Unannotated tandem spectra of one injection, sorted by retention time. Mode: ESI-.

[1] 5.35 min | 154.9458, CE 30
strong (>30%): 154.9458
weak (<5%): 72.9914 139.1058 130.9250

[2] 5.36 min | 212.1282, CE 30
strong (>30%): 148.1116 146.0958 140.9999 92.0490
medium (5-30%): 156.0109 136.0423

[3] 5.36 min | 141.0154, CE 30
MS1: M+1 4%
strong (>30%): 115.8771 73.1976 114.9048 80.6874 107.2086 131.7477 126.0051 123.5149

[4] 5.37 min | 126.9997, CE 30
strong (>30%): 126.9033

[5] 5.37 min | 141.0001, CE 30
strong (>30%): 84.5639 108.9279 102.8703 93.3756 72.3932 75.6970

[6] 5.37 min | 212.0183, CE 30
strong (>30%): 148.1115 146.0959 141.0000 92.0490
medium (5-30%): 136.0423 156.0111 134.0265

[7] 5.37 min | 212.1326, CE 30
strong (>30%): 148.1116 146.0961 141.0000 92.0490
medium (5-30%): 156.0109 136.0421
weak (<5%): 134.0261

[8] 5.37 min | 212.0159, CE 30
strong (>30%): 148.1116 146.0960 92.0490 141.0000
medium (5-30%): 136.0421 156.0107

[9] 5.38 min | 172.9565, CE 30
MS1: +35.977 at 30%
strong (>30%): 154.9458
medium (5-30%): 172.9565

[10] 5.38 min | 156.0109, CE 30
strong (>30%): 156.0110 92.0490
weak (<5%): 79.9793

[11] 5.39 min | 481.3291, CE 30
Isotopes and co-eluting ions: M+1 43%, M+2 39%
strong (>30%): 391.2296 83.0484 214.8410 197.0921 162.0880 477.2480 168.9190

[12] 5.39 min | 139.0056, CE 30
strong (>30%): 96.9585 139.0052
weak (<5%): 100.4991 129.0659 74.5748 112.2731

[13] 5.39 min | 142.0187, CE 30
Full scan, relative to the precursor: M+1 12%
strong (>30%): 119.7503 125.7408

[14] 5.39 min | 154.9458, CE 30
strong (>30%): 154.9459
weak (<5%): 72.9914

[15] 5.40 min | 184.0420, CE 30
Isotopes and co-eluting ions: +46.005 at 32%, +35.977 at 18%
strong (>30%): 184.0421
medium (5-30%): 166.0317 76.9684
weak (<5%): 94.9788 143.1113

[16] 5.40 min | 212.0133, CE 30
strong (>30%): 148.1116 146.0959 140.9999
medium (5-30%): 92.0490 156.0107 136.0422 134.0264

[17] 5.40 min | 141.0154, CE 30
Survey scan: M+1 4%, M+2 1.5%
strong (>30%): 110.7759 96.6889 82.3550 86.4289

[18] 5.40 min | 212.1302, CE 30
strong (>30%): 148.1116 146.0959 92.0489 141.0000
medium (5-30%): 136.0420 156.0112 134.0265

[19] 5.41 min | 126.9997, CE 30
strong (>30%): 92.6022 86.6936 78.4269 70.9544 85.7037

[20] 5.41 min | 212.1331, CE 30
strong (>30%): 148.1116 146.0959 92.0490 141.0000
medium (5-30%): 136.0420 156.0111 134.0266

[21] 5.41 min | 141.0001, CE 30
strong (>30%): 88.6060 89.1170

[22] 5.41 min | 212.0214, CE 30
strong (>30%): 148.1116 146.0959 140.9999 92.0489
medium (5-30%): 156.0109 136.0422 134.0264 197.2270

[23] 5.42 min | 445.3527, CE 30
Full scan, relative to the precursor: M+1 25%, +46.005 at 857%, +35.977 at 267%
strong (>30%): 445.3521
medium (5-30%): 331.2665 313.2561
weak (<5%): 191.0552 415.3067 295.2448 427.3407 417.1433 248.1157 438.8183 422.8000

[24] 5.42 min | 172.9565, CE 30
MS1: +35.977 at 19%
strong (>30%): 154.9458
medium (5-30%): 172.9564

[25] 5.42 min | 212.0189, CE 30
strong (>30%): 148.1116 146.0959 92.0489 140.9998
medium (5-30%): 156.0109 136.0421

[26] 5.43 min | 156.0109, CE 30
strong (>30%): 156.0109 92.0490
weak (<5%): 79.9795

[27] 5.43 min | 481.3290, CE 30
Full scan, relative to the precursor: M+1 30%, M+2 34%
strong (>30%): 83.0486
medium (5-30%): 391.2322 81.0329 264.2500 265.7582 79.0917 316.7533

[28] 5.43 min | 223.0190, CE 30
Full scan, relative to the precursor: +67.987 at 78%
strong (>30%): 141.0154
medium (5-30%): 197.0092 197.0305
weak (<5%): 170.8401 187.7826 215.8806

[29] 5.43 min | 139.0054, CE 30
strong (>30%): 96.9584 139.0057
weak (<5%): 81.2601

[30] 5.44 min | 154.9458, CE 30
strong (>30%): 154.9459
weak (<5%): 72.9915 147.9712 100.0606 148.1284

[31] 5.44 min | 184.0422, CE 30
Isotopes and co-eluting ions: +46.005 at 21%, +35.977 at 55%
strong (>30%): 184.0421
medium (5-30%): 166.0314 76.9684
weak (<5%): 94.9789 164.0147 182.0268

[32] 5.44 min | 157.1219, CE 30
strong (>30%): 157.1219 113.9247
medium (5-30%): 98.9374 75.0071 93.0525
weak (<5%): 96.9748 113.0958

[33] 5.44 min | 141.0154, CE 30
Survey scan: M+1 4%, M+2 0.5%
strong (>30%): 131.9215 84.7129 95.0180 110.0917

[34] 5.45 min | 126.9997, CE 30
strong (>30%): 72.4289 70.6098 92.0514 77.5917 108.7958 107.2466

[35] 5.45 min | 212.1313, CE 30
strong (>30%): 148.1116 146.0959 140.9999 92.0490
medium (5-30%): 136.0422 156.0111 134.0266

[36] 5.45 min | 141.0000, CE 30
strong (>30%): 118.8940 92.5738

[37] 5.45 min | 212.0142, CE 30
strong (>30%): 148.1116 146.0959
medium (5-30%): 140.9999 92.0489 136.0422 156.0112 134.0266

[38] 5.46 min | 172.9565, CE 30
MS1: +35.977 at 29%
strong (>30%): 154.9458
medium (5-30%): 172.9564

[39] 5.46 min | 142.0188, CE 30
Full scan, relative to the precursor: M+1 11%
strong (>30%): 113.8862 126.1466 102.9620 125.1555 103.8838 114.0154 112.1244 97.9731 134.0323 91.1260 136.1106 115.0027 79.9807

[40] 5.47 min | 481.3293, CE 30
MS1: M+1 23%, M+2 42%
strong (>30%): 83.0486
medium (5-30%): 201.1055 81.0333 391.2328

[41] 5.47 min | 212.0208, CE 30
strong (>30%): 148.1116 146.0959 140.9999 92.0489
medium (5-30%): 136.0422 156.0110 134.0263
weak (<5%): 93.0330

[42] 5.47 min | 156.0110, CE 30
strong (>30%): 156.0109 92.0490
weak (<5%): 78.9718 79.9795

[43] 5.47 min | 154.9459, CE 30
strong (>30%): 154.9458
weak (<5%): 72.9915

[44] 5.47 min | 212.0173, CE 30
strong (>30%): 148.1116 146.0959 140.9999 92.0490
medium (5-30%): 136.0424 156.0111
weak (<5%): 134.0268

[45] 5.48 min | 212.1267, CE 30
strong (>30%): 148.1117 146.0959 141.0000
medium (5-30%): 92.0490 136.0421 156.0109 134.0266

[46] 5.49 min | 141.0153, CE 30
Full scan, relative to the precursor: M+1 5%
strong (>30%): 109.0385 98.3896 122.6644 134.7581 84.9385 75.3876 86.1792

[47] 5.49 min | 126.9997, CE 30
strong (>30%): 102.0951

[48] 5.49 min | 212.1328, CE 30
strong (>30%): 148.1116 146.0959 92.0490 140.9999
medium (5-30%): 136.0420 156.0110 212.1362 134.0266

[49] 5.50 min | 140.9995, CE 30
strong (>30%): 108.8094 81.1783

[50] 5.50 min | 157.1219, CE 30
strong (>30%): 157.1219 113.9247
medium (5-30%): 98.9376 75.0072
weak (<5%): 93.0526 96.9747 88.9581

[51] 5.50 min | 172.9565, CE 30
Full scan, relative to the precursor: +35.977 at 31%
strong (>30%): 154.9458
medium (5-30%): 172.9564

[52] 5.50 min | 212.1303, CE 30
strong (>30%): 148.1116 146.0958 141.0000
medium (5-30%): 92.0490 156.0110 136.0421 134.0266

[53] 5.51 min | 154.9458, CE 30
strong (>30%): 154.9458
weak (<5%): 72.9913

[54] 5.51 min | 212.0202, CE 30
strong (>30%): 148.1115 146.0959 140.9999 92.0489
medium (5-30%): 136.0418 156.0110 134.0267

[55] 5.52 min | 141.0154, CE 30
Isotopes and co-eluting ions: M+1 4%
strong (>30%): 95.6433 133.9908 85.7997 72.8261 85.6593

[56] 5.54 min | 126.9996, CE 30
strong (>30%): 76.1212

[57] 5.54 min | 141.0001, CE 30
strong (>30%): 89.9996 89.0277 135.1568 123.0998 113.8669 89.0620 119.9785

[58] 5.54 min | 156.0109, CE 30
strong (>30%): 156.0109 92.0490
weak (<5%): 79.9797 78.9717

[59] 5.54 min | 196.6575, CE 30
strong (>30%): 154.9465 162.8273 80.4128 78.2207

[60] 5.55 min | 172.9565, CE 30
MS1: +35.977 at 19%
strong (>30%): 154.9458
medium (5-30%): 172.9565

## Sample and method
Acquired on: Thermo Q Exactive Plus Orbitrap
Method: CSH, negative mode
Run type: pooled QC
This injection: material: Jejunum
Study: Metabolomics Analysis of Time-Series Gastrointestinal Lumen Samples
